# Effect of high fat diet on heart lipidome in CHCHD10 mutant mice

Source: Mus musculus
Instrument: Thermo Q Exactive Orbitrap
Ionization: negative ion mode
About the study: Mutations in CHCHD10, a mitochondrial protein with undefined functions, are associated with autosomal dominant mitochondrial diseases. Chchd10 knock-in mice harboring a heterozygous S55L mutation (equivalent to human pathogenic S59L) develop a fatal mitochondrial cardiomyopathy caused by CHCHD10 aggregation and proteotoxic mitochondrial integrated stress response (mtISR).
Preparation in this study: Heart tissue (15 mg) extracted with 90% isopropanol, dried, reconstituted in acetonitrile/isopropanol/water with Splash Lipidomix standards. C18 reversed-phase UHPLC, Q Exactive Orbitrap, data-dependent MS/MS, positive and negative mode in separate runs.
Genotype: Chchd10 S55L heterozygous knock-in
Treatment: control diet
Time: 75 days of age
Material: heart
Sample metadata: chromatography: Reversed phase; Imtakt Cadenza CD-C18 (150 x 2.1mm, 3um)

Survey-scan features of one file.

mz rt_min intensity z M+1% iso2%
235.872 19.17 1.0e5 - - -
235.866 19.17 9.6e4 - - -
234.973 19.17 5.5e4 - - -
1312.056 19.19 3.2e5 1 123 54
1462.123 19.19 3.2e5 1 111 40
279.233 19.19 1.8e5 - - -
1288.056 19.19 1.8e5 - - -
712.529 19.21 5.2e5 1 37 -
1558.920 19.21 3.2e5 1 78 47
1540.071 19.21 2.9e5 1 105 110
813.538 19.21 2.4e5 - - -
742.668 19.21 1.8e5 - - -
930.630 19.21 1.8e5 - - -
1502.108 19.23 3.1e5 - - -
742.022 19.23 2.6e5 - - -
1560.134 19.23 2.5e5 1 99 -
755.544 19.23 1.7e5 - - -
818.534 19.25 6.0e5 1 51 -
840.576 19.25 5.0e5 1 54 -
802.560 19.25 4.7e5 - - -
774.604 19.25 3.4e5 - - -
859.520 19.25 2.1e5 - - -
754.539 19.25 1.5e5 - - -
941.612 19.25 1.3e5 - - -
473.283 19.25 1.3e5 - - -
1504.114 19.25 1.2e5 - - -
1543.164 19.27 5.1e5 - - -
827.513 19.27 2.8e5 - - -
1574.151 19.27 2.3e5 1 104 79
1235.806 19.27 1.9e5 - - -
1162.727 19.27 1.1e5 - - -
1065.994 19.27 9.7e4 - - -
714.509 19.27 9.3e4 - - -
1588.158 19.29 1.4e5 - - -
879.597 19.29 1.3e5 - - -
852.578 19.29 1.2e5 - - -
858.521 19.29 1.1e5 - - -
885.548 19.29 9.9e4 - - -
915.599 19.31 5.8e5 1 59 23
912.595 19.31 5.8e5 1 65 -
866.629 19.31 3.4e5 1 56 -
676.513 19.31 1.6e5 1 49 -
297.153 19.31 1.5e5 - - -
764.524 19.31 1.3e5 - - -
1237.811 19.31 1.0e5 - - -
723.514 19.31 1.0e5 - - -
309.171 19.31 7.7e4 - - -
598.498 19.33 6.2e5 - - -
950.609 19.33 5.5e5 1 58 20
861.597 19.33 3.6e5 1 47 -
899.616 19.33 3.5e5 - - -
834.575 19.33 2.5e5 1 74 -
562.520 19.33 1.9e5 - - -
886.557 19.33 1.6e5 - - -
823.605 19.33 1.3e5 - - -
814.561 19.33 1.1e5 - - -
1209.735 19.35 6.2e5 - - -
924.596 19.35 3.4e5 1 55 -
1161.728 19.35 3.1e5 - - -
874.601 19.35 2.0e5 - - -
784.586 19.35 1.8e5 - - -
848.582 19.35 1.6e5 - - -
1356.083 19.35 1.5e5 1 88 -
807.590 19.35 1.4e5 - - -
860.617 19.35 9.4e4 - - -
1592.166 19.36 4.7e5 1 85 57
1568.099 19.36 4.3e5 1 102 -
215.010 19.36 2.4e5 - - -
846.578 19.36 1.8e5 - - -
1558.085 19.36 8.9e4 - - -
570.510 19.36 8.7e4 - - -
1189.749 19.38 4.5e5 - - -
1566.965 19.38 1.2e5 - - -
602.892 19.38 9.8e4 - - -
1265.810 19.40 6.9e5 1 74 30
1560.099 19.40 4.9e5 1 73 -
1578.148 19.40 3.8e5 1 96 -
791.969 19.40 2.4e5 1 40 -
928.532 19.40 2.2e5 1 64 -
848.620 19.40 1.7e5 - - -
890.534 19.40 1.5e5 1 74 -
701.512 19.40 1.2e5 - - -
1546.118 19.42 6.3e5 1 87 56
1570.115 19.42 5.5e5 1 85 58
876.517 19.42 3.7e5 - - -
922.513 19.42 3.1e5 1 55 -
793.144 19.42 2.5e5 3 218 -
979.489 19.42 1.4e5 1 78 -
856.543 19.42 1.3e5 - - -
855.551 19.44 6.1e5 - - -
231.932 19.44 2.8e5 - - -
1584.097 19.44 1.9e5 1 128 -
821.552 19.44 1.8e5 - - -
979.639 19.44 1.6e5 1 50 -
940.486 19.44 1.2e5 1 74 -
704.523 19.44 1.0e5 - - -
1297.837 19.44 7.1e4 - - -
1538.107 19.46 6.4e5 1 73 40
865.580 19.46 5.7e5 1 82 -
1512.103 19.46 2.9e5 1 65 -
820.544 19.46 1.9e5 - - -
769.632 19.46 1.6e5 - - -
1281.843 19.46 1.3e5 1 89 -
872.598 19.48 5.4e5 - - -
877.530 19.48 3.5e5 - - -
831.552 19.48 2.7e5 - - -
852.514 19.48 2.2e5 - - -
845.549 19.48 1.7e5 - - -
853.530 19.48 1.5e5 - - -
1524.109 19.48 1.4e5 1 79 -
850.511 19.48 1.0e5 - - -
379.268 19.50 1.6e5 - - -
664.310 19.50 1.5e5 - - -
898.512 19.50 1.0e5 - - -
899.582 19.50 9.7e4 - - -
453.287 19.50 6.6e4 - - -
890.592 19.52 2.2e5 - - -
1550.117 19.52 1.9e5 1 63 -
1574.121 19.52 1.7e5 1 96 -
1266.986 19.52 1.4e5 - - -
798.526 19.52 1.0e5 - - -
904.531 19.52 9.4e4 - - -
221.154 19.52 8.5e4 - - -
265.147 19.52 8.1e4 - - -
481.333 19.52 6.0e4 - - -
1520.104 19.54 6.4e5 1 76 47
1544.104 19.54 6.3e5 1 83 -
1494.092 19.54 3.3e5 1 104 47
864.613 19.54 3.1e5 1 42 -
848.543 19.54 2.5e5 - - -
1470.088 19.54 2.0e5 1 90 -
736.571 19.54 2.0e5 1 75 -
738.544 19.54 1.8e5 1 73 -
1190.749 19.54 1.3e5 - - -
1526.101 19.54 1.0e5 - - -
1468.075 19.54 8.9e4 - - -
296.437 19.54 6.8e4 - - -
816.611 19.56 6.7e5 1 53 -
1502.096 19.56 4.4e5 1 96 67
1452.080 19.56 3.2e5 1 77 -
844.547 19.56 3.0e5 - - -
813.541 19.56 2.9e5 - - -
634.542 19.56 8.5e4 - - -
689.006 19.56 7.0e4 - - -
874.577 19.58 4.8e5 1 45 -
1235.749 19.58 4.3e5 - - -
703.540 19.58 4.3e5 - - -
746.549 19.58 3.9e5 1 46 -
1512.138 19.58 3.8e5 1 79 -
1530.147 19.58 3.6e5 - - -
1381.858 19.58 3.6e5 1 95 -
1528.113 19.58 2.5e5 1 88 -
1462.121 19.58 1.9e5 1 87 -
1479.097 19.58 1.2e5 - - -
746.576 19.58 8.9e4 - - -
1214.757 19.59 3.0e5 - - -
1568.169 19.59 2.8e5 1 99 -
1237.756 19.59 1.5e5 - - -
1488.137 19.61 6.8e5 1 104 53
1556.162 19.61 5.2e5 1 96 -
1581.167 19.61 4.4e5 - - -
986.671 19.61 1.6e5 - - -
1531.149 19.63 2.7e5 1 86 -
1380.976 19.63 1.9e5 2 99 -
916.572 19.65 4.8e5 - - -
208.405 19.65 3.7e5 - - -
962.568 19.65 2.8e5 1 83 -
1380.473 19.65 2.3e5 1 80 -
831.979 19.67 3.3e5 2 122 -
834.250 19.67 2.3e5 - - -
876.594 19.67 2.0e5 1 82 -
208.280 19.67 1.5e5 - - -
208.656 19.67 6.9e4 - - -
1365.976 19.69 6.8e5 - - -
1165.990 19.69 3.1e5 - - -
1037.588 19.69 1.9e5 - - -
988.698 19.69 1.7e5 - - -
884.576 19.69 1.6e5 - - -
946.584 19.69 1.5e5 - - -
917.618 19.69 1.2e5 - - -
208.031 19.69 6.3e4 - - -
676.529 19.71 3.6e5 1 44 -
1491.152 19.71 2.3e5 1 47 -
831.995 19.71 2.3e5 - - -
973.689 19.71 2.0e5 - - -
831.954 19.71 1.8e5 2 120 -
793.599 19.73 3.8e5 - - -
1355.843 19.73 3.6e5 1 83 44
917.574 19.73 2.9e5 1 36 -
1562.259 19.73 1.6e5 1 114 -
852.603 19.73 9.6e4 - - -
968.583 19.75 2.0e5 1 66 -
1572.937 19.75 1.4e5 1 122 -
872.617 19.77 3.4e5 - - -
1544.167 19.77 2.9e5 1 110 -
602.519 19.77 1.1e5 - - -
820.619 19.79 4.0e5 1 49 -
1236.754 19.79 3.4e5 - - -
923.646 19.79 3.1e5 1 54 -
1553.204 19.79 2.9e5 1 87 -
